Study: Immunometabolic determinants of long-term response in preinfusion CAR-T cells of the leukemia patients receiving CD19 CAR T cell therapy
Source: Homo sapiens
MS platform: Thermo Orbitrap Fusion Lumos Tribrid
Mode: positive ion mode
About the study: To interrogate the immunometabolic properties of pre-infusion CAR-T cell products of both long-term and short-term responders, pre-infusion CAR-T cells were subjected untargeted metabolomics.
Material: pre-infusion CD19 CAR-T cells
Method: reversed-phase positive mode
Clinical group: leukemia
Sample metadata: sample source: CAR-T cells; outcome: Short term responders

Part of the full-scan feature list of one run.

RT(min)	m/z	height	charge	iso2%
9.82	269.100	4.5e5	1	-
9.82	218.104	1.6e5	-	-
9.83	576.411	5.2e5	1	-
9.83	425.411	4.5e5	1	-
9.84	335.295	1.4e6	1	-
9.84	374.303	5.7e5	-	-
9.84	658.510	4.8e5	-	-
9.84	124.052	3.9e5	-	-
9.84	410.374	3.7e5	-	-
9.84	670.468	3.6e5	1	-
9.85	653.441	4.0e5	1	-
9.85	427.303	3.7e5	-	-
9.86	122.071	1.5e6	-	-
9.86	138.102	1.0e6	-	-
9.86	137.082	9.2e5	-	-
9.86	108.056	1.8e5	-	-
9.86	177.077	1.7e5	-	-
9.86	146.071	1.6e5	-	-
9.86	131.162	1.6e5	-	-
9.86	137.107	1.5e5	-	-
9.87	614.484	6.8e5	1	-
9.87	152.082	2.7e5	-	-
9.87	659.514	2.0e5	-	-
9.87	147.067	1.6e5	-	-
9.89	124.052	4.2e5	-	-
9.90	570.458	8.3e5	-	-
9.90	527.435	3.6e5	-	-
9.90	570.426	2.3e5	-	-
9.90	300.290	1.9e5	-	-
9.90	578.437	1.5e6	2	-
9.91	112.087	1.4e6	-	-
9.92	526.432	1.2e6	-	-
9.92	571.461	3.0e5	-	-
9.92	1139.842	2.1e5	-	-
9.92	569.924	1.8e5	-	-
9.92	1138.838	1.7e5	-	-
9.93	394.353	1.5e6	-	-
9.93	464.358	4.7e5	-	-
9.93	239.149	1.9e5	-	-
9.93	202.089	1.7e5	-	-
9.97	313.274	1.4e6	1	-
9.97	112.087	1.2e6	-	-
9.97	776.232	9.0e5	-	-
9.97	702.214	8.5e5	-	-
9.97	577.519	8.4e5	1	-
9.97	350.327	8.3e5	1	-
9.97	848.770	7.7e5	1	-
9.97	777.233	7.7e5	1	-
9.97	850.784	6.9e5	1	-
9.97	703.215	6.3e5	-	-
9.97	902.816	6.1e5	-	-
9.97	242.248	5.8e5	-	-
9.97	776.515	5.4e5	1	-
9.97	603.535	4.7e5	1	-
9.97	575.503	4.3e5	1	-
9.97	664.458	4.3e5	-	-
9.97	925.271	4.0e5	1	52
9.97	377.326	3.9e5	-	-
9.97	924.270	3.6e5	-	-
9.97	395.356	3.4e5	-	-
9.97	658.510	3.3e5	-	-
9.97	1074.306	3.2e5	-	-
9.97	780.388	2.9e5	-	-
9.97	443.335	2.8e5	-	-
9.97	854.406	2.7e5	-	-
9.97	904.830	2.6e5	-	-
9.97	605.550	2.5e5	-	-
9.97	355.282	2.5e5	-	-
9.97	326.306	2.4e5	-	-
9.97	890.780	2.3e5	1	-
9.97	333.300	2.3e5	-	-
9.97	705.212	2.3e5	-	-
9.97	399.308	2.1e5	-	-
9.97	308.026	1.7e5	-	-
9.97	619.530	1.7e5	-	-
9.97	766.537	1.6e5	-	-
9.97	1001.287	1.6e5	-	-
9.97	893.798	1.6e5	-	-
9.97	752.558	1.5e5	-	-
9.98	126.102	1.4e6	-	-
9.98	422.348	8.5e5	1	-
9.98	405.321	4.5e5	-	-
10.00	113.071	1.5e6	-	-
10.00	178.284	6.6e5	-	-
10.00	433.351	2.8e5	-	-
10.00	126.102	1.5e6	-	-
10.00	112.087	1.3e6	1	-
10.00	138.102	8.3e5	1	-
10.00	166.134	1.7e5	-	-
10.01	683.347	2.9e5	1	-
10.01	420.332	1.6e5	-	-
10.02	148.087	4.8e5	-	-
10.03	175.098	7.0e5	-	-
10.03	134.071	5.4e5	-	-
10.03	200.093	4.6e5	-	-
10.03	121.063	3.2e5	-	-
10.03	381.337	2.8e5	-	-
10.03	173.082	2.4e5	-	-
10.03	135.079	2.4e5	-	-
10.03	160.074	1.7e5	-	-
10.03	147.067	1.6e5	-	-
10.04	124.052	3.8e5	-	-
10.05	130.159	1.0e6	-	-
10.05	520.509	3.9e5	1	-
10.05	353.325	2.6e5	-	-
10.06	439.324	1.6e5	-	-
10.07	251.047	3.8e5	-	-
10.08	178.284	5.5e5	-	-
10.08	165.077	4.0e5	-	-
10.08	590.427	2.6e5	-	-
10.09	112.087	1.6e6	-	-
10.09	149.082	1.4e6	-	-
10.09	137.082	9.8e5	-	-
10.09	217.120	8.7e5	-	-
10.09	190.109	8.4e5	-	-
10.09	178.109	6.7e5	-	-
10.09	188.093	5.1e5	-	-
10.09	169.108	3.8e5	-	-
10.09	206.140	2.8e5	-	-
10.09	162.102	2.1e5	-	-
10.09	164.093	2.0e5	-	-
10.09	391.204	2.0e5	-	-
10.09	126.102	1.5e6	-	-
10.09	138.102	1.1e6	-	-
10.09	123.079	1.1e6	-	-
10.09	177.113	6.2e5	-	-
10.09	167.093	4.5e5	-	-
10.09	154.097	3.6e5	-	-
10.09	231.135	3.1e5	-	-
10.09	243.135	3.0e5	-	-
10.09	183.088	2.1e5	-	-
10.10	607.458	1.5e6	2	-
10.10	850.251	1.2e6	-	-
10.10	179.093	8.9e5	-	-
10.10	166.097	5.1e5	-	-
10.10	704.212	4.6e5	-	-
10.10	181.108	3.6e5	-	-
10.10	112.050	2.7e5	-	-
10.10	220.119	2.4e5	-	-
10.10	176.106	2.3e5	-	-
10.10	197.103	2.2e5	-	-
10.10	331.284	2.2e5	-	-
10.10	327.008	1.8e5	-	-
10.10	598.945	1.6e5	2	-
10.11	851.252	1.0e6	1	46
10.11	377.229	1.8e5	-	-
10.12	313.274	5.2e5	-	-
10.12	354.337	4.8e5	1	-
10.13	122.071	1.3e6	-	-
10.13	124.052	4.1e5	-	-
10.14	111.092	1.5e6	-	-
10.16	672.526	1.7e5	-	-
10.17	385.347	2.6e5	-	-
10.19	113.071	1.4e6	-	-
10.19	138.102	9.2e5	-	-
10.19	125.071	5.0e5	-	-
10.19	628.500	2.9e5	1	-
10.19	284.240	1.8e5	-	-
10.19	107.060	1.7e5	-	-
10.20	178.284	7.5e5	-	-
10.20	118.123	5.7e5	-	-
10.20	790.532	4.3e5	1	-
10.20	124.052	4.3e5	-	-
10.23	540.447	5.2e5	1	-
10.23	691.530	4.6e5	1	-
10.23	584.474	3.3e5	-	-
10.24	496.421	6.1e5	-	-
10.24	353.266	2.9e5	-	-
10.24	519.139	2.2e5	1	-
10.25	331.284	8.4e5	-	-
10.25	128.118	5.8e5	-	-
10.25	167.129	4.3e5	-	-
10.25	373.099	3.0e5	-	-
10.25	457.350	2.2e5	-	-
10.25	155.129	2.2e5	-	-
10.25	181.145	1.9e5	-	-
10.27	282.279	4.0e5	-	-
10.27	453.398	1.8e5	-	-
10.28	136.087	1.4e6	-	-
10.28	125.090	1.3e6	-	-
10.28	179.093	7.3e5	-	-
10.28	175.098	6.2e5	-	-
10.28	165.077	5.1e5	-	-
10.28	148.087	4.8e5	-	-
10.28	138.066	4.0e5	-	-
10.28	139.074	3.6e5	-	-
10.28	156.077	3.4e5	-	-
10.28	181.108	3.4e5	-	-
10.28	154.097	3.2e5	-	-
10.28	149.095	2.1e5	-	-
10.28	173.082	2.1e5	-	-
10.28	191.093	1.8e5	-	-
10.28	177.077	1.6e5	-	-
10.29	147.067	1.7e5	-	-
10.30	367.246	6.7e5	-	-
10.30	376.319	3.5e5	-	-
10.30	327.253	2.3e5	-	-
10.30	413.324	2.3e5	-	-
10.31	336.326	1.6e6	1	-
10.31	452.395	6.6e5	-	-
